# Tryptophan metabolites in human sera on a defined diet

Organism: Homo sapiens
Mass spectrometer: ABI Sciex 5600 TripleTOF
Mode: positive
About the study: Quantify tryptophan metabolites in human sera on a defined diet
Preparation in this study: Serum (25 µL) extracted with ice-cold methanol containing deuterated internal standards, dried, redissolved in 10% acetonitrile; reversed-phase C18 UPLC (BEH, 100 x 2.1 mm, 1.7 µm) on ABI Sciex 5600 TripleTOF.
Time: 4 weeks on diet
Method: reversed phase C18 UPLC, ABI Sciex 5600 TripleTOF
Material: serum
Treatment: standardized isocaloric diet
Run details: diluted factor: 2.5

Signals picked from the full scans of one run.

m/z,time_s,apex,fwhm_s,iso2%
352.353,30,1.2e3,16,-
130.978,32,2.1e3,39,-
110.018,39,3.1e3,9,-
82.020,39,1.1e3,12,-
53.021,39,9.4e2,7,-
272.975,44,1.3e3,11,-
408.969,44,1.1e3,11,-
147.127,44,9.2e2,14,-
175.136,46,4.1e3,21,-
191.096,46,1.7e3,14,-
104.115,46,1.5e3,9,-
156.092,46,1.3e3,18,-
200.061,46,1.1e3,16,-
170.109,46,7.4e2,18,-
463.082,48,9.5e2,11,-
327.090,51,2.2e3,11,-
430.965,53,5.9e4,14,2
498.962,53,4.0e4,12,-
362.969,53,3.2e4,14,-
242.952,53,9.7e3,14,8
446.942,53,8.2e3,14,8
378.946,53,4.8e3,14,9
294.973,53,3.8e3,14,-
174.956,53,2.6e3,14,-
219.106,53,2.6e3,16,-
310.949,53,1.1e3,11,-
226.976,55,6.4e4,16,1
158.979,55,3.9e4,14,-
90.983,55,1.5e4,16,-
203.074,58,7.2e4,7,-
162.128,58,1.8e4,9,-
140.081,58,8.0e3,12,-
114.076,58,5.5e3,14,-
280.124,58,5.1e3,7,-
104.115,58,3.0e3,9,-
257.176,58,2.9e3,11,-
169.075,58,2.6e3,7,-
219.050,58,2.1e3,7,-
152.046,58,1.1e3,7,-
116.081,60,2.4e4,7,-
70.070,60,7.3e3,9,-
130.062,60,3.5e3,9,-
147.090,60,2.6e3,7,-
365.150,60,1.3e3,7,-
241.058,60,7.4e2,9,-
118.096,62,1.6e4,9,-
294.037,62,2.4e3,9,-
370.118,62,1.9e3,7,-
230.121,62,1.6e3,11,-
278.155,62,1.2e3,7,-
187.077,65,9.5e2,11,-
229.180,67,3.1e3,14,-
219.121,67,2.3e3,7,-
241.182,67,1.2e3,9,-
130.098,69,8.3e3,12,-
54.012,69,7.1e3,9,-
84.087,69,2.8e3,7,-
267.090,69,1.9e3,9,-
56.053,69,8.3e2,14,-
79.027,71,5.9e4,9,-
64.002,71,8.8e3,12,-
61.014,71,2.1e3,7,-
62.993,71,1.2e3,7,-
78.783,71,8.2e2,7,-
91.061,74,1.3e3,9,-
137.058,76,2.9e3,9,-
206.008,76,8.1e2,12,-
132.114,78,1.0e4,16,-
86.103,78,1.0e4,16,-
130.061,83,2.6e3,9,-
133.117,85,1.0e3,16,-
294.188,97,1.5e3,23,-
276.176,97,1.4e3,21,-
86.066,106,2.0e3,11,-
153.081,108,2.0e3,16,-
129.080,108,7.6e2,21,-
225.282,117,1.1e3,14,-
148.947,117,7.8e2,21,-
209.114,124,1.1e3,11,-
192.085,124,1.0e3,11,-
120.091,134,5.4e4,7,1
166.102,134,4.7e4,7,-
103.063,136,4.2e3,9,-
149.074,136,2.6e3,9,-
131.061,136,2.1e3,9,-
107.058,136,1.0e3,9,-
231.195,143,8.7e2,7,-
247.156,147,1.1e3,9,-
352.354,152,1.0e3,39,-
279.131,152,7.9e2,9,-
100.084,163,1.3e4,7,-
87.087,173,2.2e3,7,-
204.030,173,1.2e3,9,-
188.090,184,8.6e4,7,2
205.119,184,4.7e4,7,-
130.076,184,8.9e2,14,-
217.129,186,3.7e3,9,-
195.142,186,1.0e3,14,-
225.098,186,9.1e2,18,-
186.078,189,7.4e2,18,-
